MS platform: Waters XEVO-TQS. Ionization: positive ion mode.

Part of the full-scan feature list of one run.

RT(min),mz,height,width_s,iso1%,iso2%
2.11,540.494,1.0e7,339,-,-
2.11,606.424,9.2e6,98,-,-
2.11,496.326,8.9e6,165,-,-
2.11,562.001,8.8e6,32,-,-
2.11,445.757,7.8e6,38,-,-
2.11,487.941,7.8e6,85,-,-
2.11,496.134,7.7e6,57,-,-
2.11,540.942,7.1e6,47,-,-
2.16,540.686,9.4e6,57,-,-
2.16,578.708,8.2e6,41,-,-
2.16,561.873,7.9e6,16,-,-
2.21,518.346,1.1e7,168,-,-
2.21,606.360,1.0e7,231,-,-
2.21,599.191,8.1e6,35,-,-
2.21,430.393,8.0e6,51,-,-
2.21,540.878,7.4e6,70,-,-
2.27,606.232,8.5e6,47,-,-
2.27,599.127,7.1e6,16,-,-
2.32,754.538,1.0e7,57,-,-
2.32,628.891,8.3e6,32,-,-
2.32,585.045,7.9e6,22,-,-
2.32,488.005,7.7e6,28,-,-
2.32,488.197,7.0e6,32,-,-
2.37,528.140,7.9e6,22,-,-
2.43,628.443,9.5e6,92,-,-
2.43,516.682,8.0e6,57,-,-
2.48,570.259,8.2e6,38,-,-
2.48,584.917,8.1e6,41,-,-
2.48,599.255,7.5e6,19,-,-
2.53,628.507,9.5e6,130,-,-
2.53,606.168,9.3e6,244,-,-
2.53,518.090,8.4e6,82,-,-
2.53,583.957,7.9e6,76,-,-
2.53,753.706,7.8e6,22,-,-
2.53,474.562,7.7e6,57,-,-
2.53,584.853,7.5e6,114,-,-
2.53,570.451,7.1e6,19,-,-
2.53,408.309,6.9e6,25,-,-
2.58,518.282,9.8e6,322,-,-
2.58,598.999,7.3e6,35,-,-
2.69,562.129,8.6e6,158,-,-
2.69,562.001,7.2e6,28,-,-
2.74,528.588,7.5e6,57,-,-
2.79,628.123,7.7e6,51,-,-
2.79,446.525,7.2e6,19,-,-
2.79,628.763,7.0e6,32,-,-
2.79,599.319,6.6e6,44,-,-
2.85,606.104,7.4e6,35,-,-
2.85,754.602,7.2e6,66,-,-
2.90,518.474,8.5e6,41,-,-
2.90,621.658,7.7e6,47,-,-
2.90,460.287,7.4e6,82,-,-
2.90,622.746,7.1e6,60,-,-
2.95,533.645,7.3e6,51,-,-
2.95,518.538,6.8e6,70,-,-
3.01,540.622,8.0e6,54,-,-
3.01,539.854,7.0e6,41,-,-
3.01,539.918,6.7e6,51,-,-
3.06,606.296,8.4e6,28,-,-
3.06,474.050,8.1e6,44,-,-
3.06,388.592,8.0e6,70,-,-
3.06,325.985,7.4e6,41,-,-
3.11,430.329,8.8e6,22,-,-
3.11,606.488,8.2e6,25,-,-
3.16,554.896,7.5e6,38,-,-
3.16,181.175,7.3e6,35,-,-
3.16,752.362,6.9e6,73,-,-
3.16,798.639,6.6e6,25,-,-
3.22,118.305,9.0e6,79,-,-
3.22,496.454,8.4e6,19,-,-
3.22,180.983,7.3e6,41,-,-
3.22,474.114,7.2e6,38,-,-
3.27,117.985,1.0e7,79,-,-
3.27,139.689,9.0e6,193,-,-
3.27,753.770,8.9e6,123,-,-
3.27,180.791,7.6e6,35,-,-
3.27,562.065,7.3e6,98,-,-
3.27,584.789,6.7e6,25,-,-
3.32,117.793,7.3e6,28,-,-
3.32,628.123,6.9e6,28,-,-
3.32,798.703,6.8e6,35,-,-
3.37,117.921,8.9e6,66,-,-
3.37,599.191,7.5e6,41,-,-
3.37,181.111,7.5e6,41,-,-
3.37,599.063,7.4e6,19,-,-
3.37,139.561,7.0e6,32,-,-
3.37,540.878,6.9e6,28,-,-
3.43,139.625,7.8e6,41,-,-
3.43,555.088,6.5e6,28,-,-
3.53,387.888,7.6e6,66,-,-
3.59,460.480,7.7e6,19,-,-
3.59,474.178,7.6e6,22,-,-
3.59,326.626,7.1e6,54,-,-
3.59,460.543,6.6e6,16,-,-
3.64,540.686,7.9e6,101,-,-
3.64,666.720,6.7e6,22,-,-
3.69,117.729,7.2e6,38,-,-
3.69,460.415,6.7e6,51,-,-
3.74,628.507,8.8e6,114,-,-
3.74,362.730,6.5e6,16,-,-
